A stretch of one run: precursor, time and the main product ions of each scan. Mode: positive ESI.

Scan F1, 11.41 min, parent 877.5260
[276.100,6];[289.107,7];[331.125,11];[341.069,7];[345.153,11];[403.324,7];[420.263,12];[439.262,11];[440.280,9];[461.246,100];
[462.253,41];[463.260,21];[694.052,7];[725.652,7];[730.350,11];[746.871,12];[759.054,7];[835.155,6]

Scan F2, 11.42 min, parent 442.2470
[153.025,10];[209.076,9];[212.072,9];[215.020,24];[226.072,8];[250.110,8];[253.065,8];[254.062,14];[272.077,8];[274.093,12];
[283.135,26];[317.081,9];[317.095,15];[328.149,28];[329.149,100];[330.151,95];[338.199,9];[386.210,9]

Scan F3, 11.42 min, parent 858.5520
[439.266,55];[440.269,100];[441.274,97];[442.240,1];[442.275,39];[443.275,2];[443.289,2];[756.656,2]

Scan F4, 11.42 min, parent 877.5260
[217.124,4];[222.078,5];[289.108,5];[303.119,4];[345.167,12];[345.184,11];[387.168,6];[437.229,4];[439.253,11];[439.290,9];
[440.273,6];[461.249,100];[461.322,4];[462.235,4];[462.254,19];[465.357,5];[809.238,4];[832.089,5]

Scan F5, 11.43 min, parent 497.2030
[67.052,1];[129.021,2];[133.089,1];[134.087,1];[268.121,1];[327.140,7];[327.160,5];[330.061,1];[383.199,2];[387.177,1];
[439.269,100];[440.265,13];[440.283,11]

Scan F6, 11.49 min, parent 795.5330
[133.089,62];[140.068,50];[311.322,60];[336.351,72];[415.729,98];[535.264,100];[549.652,52];[553.334,45];[643.325,48];[656.927,50];
[707.444,45];[715.028,45];[730.827,45];[743.533,62];[758.359,48]

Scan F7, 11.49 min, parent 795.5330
[374.454,49];[449.925,49];[458.091,100];[564.924,63];[567.357,54];[606.286,61];[648.315,44];[671.404,49];[710.070,44];[717.399,73];
[748.843,44];[764.772,44];[768.511,66]

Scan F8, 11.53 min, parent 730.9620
[89.059,76];[160.076,85];[295.101,64];[315.164,73];[360.922,85];[362.287,73];[403.319,64];[404.315,61];[411.049,64];[433.273,67];
[463.232,64];[474.805,76];[583.835,73];[607.771,76];[618.995,67];[671.246,100];[695.456,70];[700.379,73]

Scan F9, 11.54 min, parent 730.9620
[127.156,16];[157.079,7];[162.911,8];[173.154,4];[178.991,4];[285.967,10];[347.259,4];[353.265,5];[371.056,4];[403.322,8];
[460.228,8];[485.175,8];[499.242,7];[542.305,5];[628.514,6];[671.341,6];[685.277,6];[730.971,100]

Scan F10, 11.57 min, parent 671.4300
[114.102,52];[133.089,75];[160.073,94];[203.145,54];[244.126,52];[250.916,48];[289.199,52];[323.082,54];[383.686,44];[387.232,100];
[427.222,48];[466.875,56];[503.308,46];[549.911,100];[567.247,48];[590.946,54];[623.843,48];[639.448,50]

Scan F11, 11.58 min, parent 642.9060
[133.083,22];[177.108,24];[177.118,29];[193.193,23];[221.143,38];[338.298,25];[339.155,100];[426.724,23];[447.302,54];[483.269,24];
[575.408,22];[600.460,23];[603.407,24];[608.316,22];[616.090,24];[623.699,25];[623.823,24];[625.372,29]

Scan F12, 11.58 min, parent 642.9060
[89.056,49];[95.086,33];[108.081,31];[122.079,41];[150.102,36];[175.128,36];[246.187,66];[259.214,34];[268.084,33];[287.130,29];
[300.164,31];[311.212,100];[365.192,39];[441.082,37];[539.361,34];[582.503,30];[583.892,36];[601.494,30]

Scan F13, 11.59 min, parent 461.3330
[123.084,33];[160.065,35];[173.132,25];[220.748,30];[236.973,25];[251.027,31];[268.259,23];[364.232,24];[367.253,25];[373.339,100];
[374.337,21];[379.338,23];[380.040,45];[385.089,23];[398.113,21];[399.376,20];[421.241,37];[443.344,83]

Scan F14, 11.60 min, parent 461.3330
[106.068,26];[129.013,20];[164.935,29];[169.016,37];[171.120,32];[323.192,33];[349.145,21];[361.123,21];[373.165,48];[373.340,40];
[375.256,21];[399.379,24];[407.294,24];[421.268,36];[425.236,22];[443.345,100];[443.359,99];[444.346,78]

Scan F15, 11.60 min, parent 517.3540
[108.061,48];[128.151,65];[149.130,52];[154.127,42];[178.096,52];[184.125,100];[189.051,42];[239.136,93];[251.126,65];[253.960,58];
[289.144,42];[383.232,63];[405.205,53];[405.285,78];[428.336,53];[459.164,58];[474.323,55];[499.375,45]

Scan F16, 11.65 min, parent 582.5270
[209.034,3];[214.097,5];[227.205,3];[255.222,15];[255.236,85];[256.235,12];[281.114,3];[283.262,100];[284.259,7];[284.273,6];
[311.296,11];[328.138,3];[333.176,3];[482.036,3];[497.972,4];[499.340,3];[541.339,4];[554.335,3]

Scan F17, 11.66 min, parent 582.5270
[109.106,8];[187.107,5];[227.193,8];[255.232,100];[256.234,10];[256.246,6];[269.257,6];[276.141,5];[283.264,97];[284.260,11];
[284.269,5];[311.290,6];[387.309,13];[441.193,4];[537.241,7];[539.393,4];[554.321,4];[556.351,4]

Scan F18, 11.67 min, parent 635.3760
[87.046,17];[134.049,13];[169.076,13];[214.087,24];[240.170,17];[259.250,21];[283.264,13];[335.219,15];[359.215,20];[420.982,18];
[432.755,12];[438.884,13];[445.306,12];[484.200,15];[493.478,15];[592.377,16];[632.589,15];[635.379,100]

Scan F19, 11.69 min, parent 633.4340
[168.149,19];[226.961,16];[243.214,16];[286.173,42];[351.134,20];[360.248,16];[362.142,21];[414.005,30];[434.485,30];[450.297,18];
[459.078,33];[479.345,16];[506.836,20];[520.982,21];[533.830,24];[596.706,19];[600.275,20];[633.429,100]

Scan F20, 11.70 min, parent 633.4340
[121.105,35];[158.019,22];[196.131,28];[208.111,37];[208.202,32];[219.004,22];[281.201,27];[302.804,27];[312.268,35];[344.981,52];
[377.311,44];[387.247,26];[411.406,44];[473.132,26];[477.416,27];[479.274,37];[518.335,25];[633.427,100]

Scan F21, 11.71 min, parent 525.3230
[83.089,49];[111.079,36];[122.940,26];[136.128,100];[140.069,25];[189.167,60];[200.074,28];[254.824,42];[277.181,37];[289.180,38];
[370.166,26];[408.489,26];[414.681,27];[424.244,43];[498.229,64];[508.215,30];[508.297,68];[525.318,100]

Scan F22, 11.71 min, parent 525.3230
[89.056,46];[89.062,30];[133.095,42];[166.114,28];[175.083,26];[195.187,54];[209.191,28];[229.172,27];[236.082,43];[251.241,100];
[268.945,26];[283.167,23];[308.050,46];[309.273,29];[443.351,30];[446.208,30];[477.191,31];[487.307,26]

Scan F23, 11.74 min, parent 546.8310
[135.115,52];[211.097,50];[219.209,57];[235.105,54];[294.103,48];[331.117,48];[335.239,76];[338.275,61];[377.120,67];[390.341,46];
[394.090,63];[410.824,52];[412.049,65];[413.265,50];[430.336,52];[447.230,100];[473.380,54];[501.310,54]

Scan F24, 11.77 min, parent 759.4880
[133.987,16];[178.090,21];[184.068,19];[259.056,34];[283.260,15];[404.058,31];[487.198,15];[506.744,15];[528.392,27];[539.048,15];
[543.443,18];[604.398,21];[674.360,15];[675.065,16];[700.484,24];[701.235,15];[742.143,19];[759.495,100]

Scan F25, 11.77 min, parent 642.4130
[89.063,69];[133.083,69];[160.070,60];[195.131,63];[207.134,46];[237.166,48];[305.115,56];[322.795,48];[359.924,46];[364.277,100];
[380.236,92];[487.355,52];[522.303,73];[570.312,46];[579.451,48];[598.515,60];[601.017,60];[625.485,63]

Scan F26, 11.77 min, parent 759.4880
[91.057,7];[200.865,7];[260.095,6];[283.266,17];[383.177,6];[388.120,6];[395.204,7];[470.866,5];[505.105,7];[534.537,7];
[589.303,8];[594.350,6];[629.390,8];[660.351,7];[728.443,8];[732.327,6];[741.461,15];[759.492,100]

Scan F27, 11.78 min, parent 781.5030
[97.061,6];[115.065,6];[184.073,6];[242.933,5];[353.156,5];[407.143,6];[472.078,5];[482.277,5];[490.879,7];[499.386,7];
[504.384,7];[555.090,7];[563.878,6];[592.151,8];[596.358,11];[735.280,5];[739.399,7];[781.509,100]

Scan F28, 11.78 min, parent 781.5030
[213.094,11];[362.739,5];[419.717,9];[491.377,7];[515.276,6];[520.663,6];[577.965,7];[589.314,5];[610.936,8];[646.687,8];
[660.059,5];[696.016,6];[696.278,5];[741.084,8];[749.453,5];[764.517,6];[781.504,100]

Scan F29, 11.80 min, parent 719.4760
[101.066,55];[205.138,65];[321.140,50];[389.264,82];[437.295,82];[441.279,75];[444.522,47];[452.748,45];[458.269,52];[475.293,47];
[520.332,70];[541.950,50];[561.327,45];[579.435,45];[625.036,47];[631.402,100];[642.384,67];[672.873,75]

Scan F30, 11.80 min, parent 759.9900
[167.119,41];[221.144,51];[360.131,43];[398.139,45];[409.349,49];[453.108,78];[454.136,73];[484.183,51];[518.900,63];[541.251,47];
[552.134,39];[570.290,63];[575.760,51];[589.778,39];[602.416,45];[612.389,39];[632.351,90];[751.951,100]

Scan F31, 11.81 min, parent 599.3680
[67.055,40];[89.058,48];[100.110,40];[113.070,81];[115.088,38];[133.085,100];[209.131,38];[210.160,54];[321.162,40];[327.222,62];
[382.267,42];[397.146,44];[429.819,38];[457.038,38];[520.215,46];[553.325,38];[553.361,65];[589.012,77]

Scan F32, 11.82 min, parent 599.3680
[116.050,46];[117.091,37];[118.095,57];[133.084,100];[177.114,45];[189.168,66];[203.106,37];[213.010,54];[310.847,62];[397.730,39];
[442.119,39];[444.322,55];[474.262,59];[496.325,59];[497.350,45];[511.330,46];[570.326,66];[582.043,54]

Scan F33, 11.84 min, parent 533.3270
[59.048,37];[108.085,61];[179.149,56];[191.042,52];[205.196,100];[207.206,41];[235.125,100];[253.156,44];[267.247,37];[269.026,37];
[321.223,37];[327.834,58];[377.167,48];[383.214,55];[388.232,73];[451.265,41];[462.391,45];[493.289,39]

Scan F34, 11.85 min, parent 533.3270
[105.072,33];[177.024,28];[203.170,31];[244.980,28];[315.193,28];[325.175,36];[348.096,31];[355.223,42];[371.903,42];[375.334,44];
[402.241,47];[406.443,30];[407.332,41];[415.286,37];[446.975,30];[447.313,30];[451.346,33];[491.318,100]

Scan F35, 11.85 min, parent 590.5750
[264.069,91];[266.112,84];[282.287,88];[300.154,62];[351.160,78];[361.288,62];[371.174,81];[375.292,62];[395.177,75];[415.227,59];
[419.062,88];[532.212,59];[532.333,66];[545.406,62];[549.212,62];[551.285,66];[553.402,100];[555.439,62]

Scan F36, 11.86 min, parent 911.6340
[135.043,3];[162.974,3];[496.192,3];[513.117,3];[604.357,3];[651.735,4];[715.215,5];[742.663,3];[755.365,3];[803.605,3];
[822.331,3];[837.538,3];[864.545,6];[875.597,3];[881.361,3];[898.507,4];[899.812,6];[911.622,100]

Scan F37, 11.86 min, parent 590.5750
[109.054,49];[231.063,47];[233.233,53];[281.301,64];[284.952,60];[309.315,53];[310.315,47];[313.175,100];[387.258,71];[426.999,58];
[443.395,64];[451.313,67];[460.404,49];[481.286,47];[498.401,49];[545.354,51];[572.319,58];[581.247,53]

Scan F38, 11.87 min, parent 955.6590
[222.153,5];[394.335,4];[526.743,4];[584.219,3];[634.136,4];[752.476,5];[814.523,3];[821.538,13];[900.231,5];[914.948,4];
[926.555,4];[955.656,100]

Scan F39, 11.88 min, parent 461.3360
[87.046,46];[89.059,73];[122.940,35];[123.076,49];[133.088,38];[147.112,33];[151.148,33];[226.982,44];[327.971,100];[351.184,43];
[351.234,37];[373.354,41];[387.320,35];[393.139,37];[420.289,52];[421.252,78];[443.364,38];[443.405,38]

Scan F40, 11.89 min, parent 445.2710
[74.046,45];[98.089,11];[147.061,27];[147.070,49];[189.166,12];[191.008,11];[223.072,11];[239.998,17];[255.176,13];[305.213,18];
[325.989,11];[327.034,12];[341.012,23];[341.025,100];[347.296,11];[363.054,27];[389.300,15];[405.344,13]

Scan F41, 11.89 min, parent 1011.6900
[305.128,3];[581.771,3];[595.340,3];[654.282,4];[665.287,3];[716.027,3];[722.348,3];[726.981,3];[801.232,3];[804.039,3];
[818.473,5];[859.428,4];[864.153,10];[969.685,3];[970.962,3];[978.937,3];[1006.911,3];[1011.676,100]

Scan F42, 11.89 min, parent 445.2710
[81.069,22];[147.066,100];[149.069,21];[149.126,17];[152.122,23];[165.058,19];[195.121,33];[259.162,21];[301.071,18];[322.173,25];
[324.991,20];[341.019,94];[341.032,42];[342.017,19];[372.339,34];[403.318,16];[404.255,17];[418.249,17]

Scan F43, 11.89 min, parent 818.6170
[89.060,19];[115.083,6];[133.087,29];[177.111,8];[221.134,6];[265.180,6];[299.276,10];[343.311,20];[465.251,6];[547.346,6];
[661.206,11];[712.334,7];[757.553,6];[801.021,10];[801.585,16];[802.596,19];[802.619,11];[818.621,100]

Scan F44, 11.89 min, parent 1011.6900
[233.185,7];[334.070,7];[521.234,9];[560.281,10];[639.377,7];[641.895,9];[652.890,11];[704.789,10];[776.470,8];[844.619,14];
[844.945,11];[877.425,20];[894.823,12];[903.210,8];[951.675,7];[955.335,7];[1011.700,100]

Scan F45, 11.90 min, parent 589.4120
[112.094,89];[132.086,81];[281.291,83];[288.955,61];[301.138,67];[388.739,67];[417.312,64];[428.866,86];[430.769,83];[431.060,61];
[456.183,61];[473.254,100];[549.285,64];[549.722,97];[555.360,100];[562.368,61];[571.406,69];[572.446,83]

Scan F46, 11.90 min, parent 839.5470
[112.898,11];[167.112,5];[400.017,6];[405.344,5];[422.020,4];[426.667,5];[435.163,13];[437.294,4];[541.103,6];[619.559,5];
[659.425,4];[703.520,4];[717.240,4];[745.311,8];[754.503,5];[772.201,5];[801.621,5];[839.554,100]

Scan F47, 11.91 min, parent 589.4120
[191.043,18];[230.117,27];[299.825,20];[311.150,25];[327.256,20];[385.101,22];[389.209,24];[435.217,20];[435.340,25];[440.856,35];
[443.039,22];[463.973,24];[466.325,31];[490.141,21];[501.565,21];[545.346,24];[574.387,19];[589.414,100]

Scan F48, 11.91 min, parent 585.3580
[89.063,71];[107.083,41];[125.093,45];[133.106,45];[175.112,41];[277.175,52];[330.209,100];[361.176,40];[372.240,62];[381.156,36];
[427.745,71];[429.258,41];[436.030,36];[447.330,40];[474.303,36];[523.388,43];[527.413,40];[545.328,36]

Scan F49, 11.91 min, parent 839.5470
[153.089,6];[163.147,6];[398.103,6];[402.169,6];[413.098,7];[445.435,8];[557.157,5];[560.130,6];[580.273,5];[741.421,5];
[761.362,5];[824.695,6];[839.548,100]

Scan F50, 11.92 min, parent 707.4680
[173.085,6];[261.110,5];[351.124,6];[378.950,4];[404.296,3];[438.308,3];[445.304,4];[463.320,4];[471.250,3];[476.897,3];
[497.102,3];[508.748,4];[535.202,4];[547.291,4];[633.311,3];[653.739,3];[661.416,9];[707.469,100]

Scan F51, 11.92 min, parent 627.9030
[59.051,39];[113.096,38];[281.182,39];[289.038,55];[299.147,39];[361.239,45];[368.816,32];[381.181,32];[415.254,55];[435.714,30];
[439.150,35];[458.297,28];[485.862,29];[528.356,35];[583.256,38];[586.501,56];[598.792,100];[601.361,33]

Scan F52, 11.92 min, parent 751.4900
[84.048,2];[411.178,3];[435.849,8];[517.001,3];[523.773,5];[601.243,3];[649.430,3];[651.356,3];[651.435,3];[690.269,4];
[691.507,6];[701.954,3];[707.056,4];[715.481,3];[721.384,3];[723.388,3];[729.463,3];[751.494,100]

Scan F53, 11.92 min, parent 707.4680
[283.166,2];[285.082,2];[322.091,2];[402.269,3];[445.281,2];[450.408,2];[487.254,2];[515.279,2];[549.324,2];[591.214,4];
[614.312,3];[621.132,2];[636.329,2];[642.828,2];[678.329,11];[686.424,3];[692.776,2];[707.473,100]

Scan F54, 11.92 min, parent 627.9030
[109.103,3];[133.081,6];[175.132,3];[177.139,3];[233.172,3];[276.078,3];[285.147,5];[322.155,4];[359.133,3];[375.738,4];
[424.917,3];[509.209,3];[522.407,4];[565.154,3];[568.362,4];[611.341,3];[611.372,4];[627.907,100]

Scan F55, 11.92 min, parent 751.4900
[160.086,4];[397.818,2];[400.229,2];[402.159,2];[413.050,2];[433.294,2];[472.767,3];[477.810,2];[545.230,2];[551.252,3];
[570.091,2];[596.347,2];[606.943,2];[675.418,2];[693.515,2];[705.220,2];[710.374,2];[751.501,100]

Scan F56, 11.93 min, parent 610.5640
[142.955,4];[181.085,3];[182.986,4];[221.100,5];[255.220,3];[256.246,5];[283.265,100];[283.277,35];[284.253,7];[284.269,16];
[307.965,7];[318.860,3];[367.203,3];[438.441,3];[441.182,4];[510.352,3];[528.968,3];[570.435,4]

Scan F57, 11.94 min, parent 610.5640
[87.040,2];[174.137,1];[213.075,1];[253.829,2];[255.231,5];[256.239,1];[267.262,1];[281.210,2];[283.264,100];[284.272,17];
[311.301,9];[325.009,2];[329.323,1];[338.289,1];[373.166,1];[382.168,1];[445.441,1];[494.255,1]

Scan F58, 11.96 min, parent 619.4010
[171.988,28];[233.142,37];[240.111,31];[246.130,32];[275.280,60];[287.078,34];[288.078,42];[300.163,31];[339.052,31];[410.205,35];
[445.304,100];[478.249,31];[521.375,35];[536.376,31];[536.997,38];[559.237,32];[583.376,43];[591.384,29]

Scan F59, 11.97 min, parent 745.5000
[102.074,33];[133.090,100];[160.075,31];[244.763,36];[261.105,39];[278.210,31];[397.229,33];[524.905,30];[526.230,37];[531.273,69];
[566.446,31];[569.262,30];[590.104,31];[599.366,42];[635.025,31];[643.437,40];[652.924,42];[669.881,33]

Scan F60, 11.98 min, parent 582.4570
[89.061,90];[123.123,65];[133.085,68];[155.183,65];[327.208,39];[330.815,31];[367.198,42];[394.217,32];[409.249,44];[416.956,32];
[417.242,68];[463.152,34];[500.170,31];[524.283,52];[526.357,35];[554.843,82];[555.383,100];[565.375,56]

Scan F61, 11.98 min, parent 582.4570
[134.089,30];[216.999,59];[233.178,29];[271.216,36];[316.955,79];[327.179,78];[376.166,32];[379.930,100];[392.903,48];[413.253,38];
[429.813,33];[460.168,32];[460.276,42];[481.077,33];[497.309,41];[525.272,36];[537.426,32];[563.028,36]

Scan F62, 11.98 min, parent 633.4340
[221.047,48];[231.131,52];[253.156,42];[317.201,40];[335.222,40];[337.245,38];[347.091,47];[411.093,42];[411.119,70];[412.123,58];
[442.133,92];[468.284,47];[497.333,37];[504.835,37];[558.110,45];[571.191,100];[571.216,53];[592.323,45]

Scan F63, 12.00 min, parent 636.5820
[159.141,18];[191.114,16];[211.002,15];[283.132,16];[283.257,69];[283.276,100];[284.274,91];[299.956,15];[303.090,23];[309.279,83];
[384.296,16];[438.280,25];[474.207,16];[484.835,16];[488.372,35];[575.484,21];[595.278,17];[631.275,20]

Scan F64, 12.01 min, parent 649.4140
[235.069,77];[318.851,52];[348.125,35];[353.763,32];[378.840,100];[382.128,38];[427.136,35];[446.084,35];[455.708,48];[458.178,36];
[463.305,30];[467.306,32];[476.085,61];[476.395,30];[508.273,30];[512.316,30];[627.066,54];[638.621,38]

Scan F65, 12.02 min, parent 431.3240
[90.976,49];[121.061,49];[142.935,51];[163.138,59];[165.162,68];[226.100,44];[297.036,49];[309.276,44];[348.291,78];[349.965,100];
[373.323,44];[375.334,46];[387.172,83];[390.135,46];[390.212,46];[391.207,51];[403.362,56];[413.255,44]

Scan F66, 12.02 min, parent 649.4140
[223.891,10];[235.135,7];[266.282,13];[271.077,7];[289.163,19];[416.375,8];[423.266,7];[438.736,7];[493.284,7];[499.901,9];
[504.189,10];[521.468,8];[552.397,14];[571.204,7];[588.214,10];[595.435,9];[608.078,12];[649.424,100]

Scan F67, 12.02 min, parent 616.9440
[117.086,46];[128.073,63];[131.070,54];[263.125,85];[265.163,73];[292.231,90];[313.776,100];[363.212,51];[405.144,51];[413.190,66];
[445.065,54];[461.313,51];[496.120,54];[501.136,54];[559.285,51];[559.530,49];[601.104,49];[609.914,51]

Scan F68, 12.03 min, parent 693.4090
[252.963,43];[258.224,29];[273.162,37];[309.276,29];[347.212,28];[367.190,28];[388.804,100];[412.918,88];[483.368,38];[505.985,50];
[513.650,34];[520.953,28];[564.282,32];[629.749,32];[636.268,71];[639.533,28];[648.502,31];[693.411,29]

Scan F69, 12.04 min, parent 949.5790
[467.340,8];[535.282,8];[556.916,10];[566.881,10];[872.407,9];[882.456,10];[901.553,8];[906.544,10];[918.998,8];[947.556,15];
[949.589,100]

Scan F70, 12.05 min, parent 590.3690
[121.077,5];[147.102,7];[157.103,5];[180.912,6];[182.193,8];[223.215,5];[242.115,7];[320.148,14];[352.968,5];[367.205,8];
[421.295,6];[448.146,10];[518.224,6];[531.341,7];[535.479,7];[550.296,5];[551.208,16];[590.378,100]

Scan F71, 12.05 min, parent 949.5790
[568.199,3];[591.094,8];[628.324,3];[763.367,3];[817.739,3];[895.622,3];[897.572,3];[904.019,9];[919.470,3];[949.577,100]

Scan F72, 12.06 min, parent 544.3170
[184.077,32];[241.115,69];[259.132,100];[324.169,35];[343.232,43];[366.203,37];[374.301,32];[401.354,27];[409.181,31];[455.313,39];
[463.190,43];[474.340,41];[487.307,45];[499.382,32];[503.323,81];[516.285,46];[527.401,32];[544.316,40]

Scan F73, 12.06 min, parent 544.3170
[85.070,51];[123.052,37];[160.075,32];[175.105,25];[200.861,28];[230.933,29];[283.125,32];[293.026,38];[377.132,57];[384.204,58];
[389.180,35];[394.098,28];[446.313,42];[456.317,100];[472.933,33];[490.285,37];[509.381,63];[527.419,33]

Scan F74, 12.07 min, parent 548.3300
[97.104,100];[114.096,44];[201.171,39];[223.207,37];[259.836,39];[357.776,60];[413.370,35];[425.300,53];[434.314,55];[437.359,45];
[473.157,37];[490.400,42];[507.302,69];[508.314,52];[512.373,53];[518.372,45];[531.128,60];[531.341,63]

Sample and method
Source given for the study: cover crops
Preparation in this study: Root exudates analyzed by UPLC coupled to Xevo G2-XS Q-TOF mass spectrometer in fast DDA mode.
Sample: material: root exudate
Title: CoverCrop RootExudates LCMS/MS DDA
Accession: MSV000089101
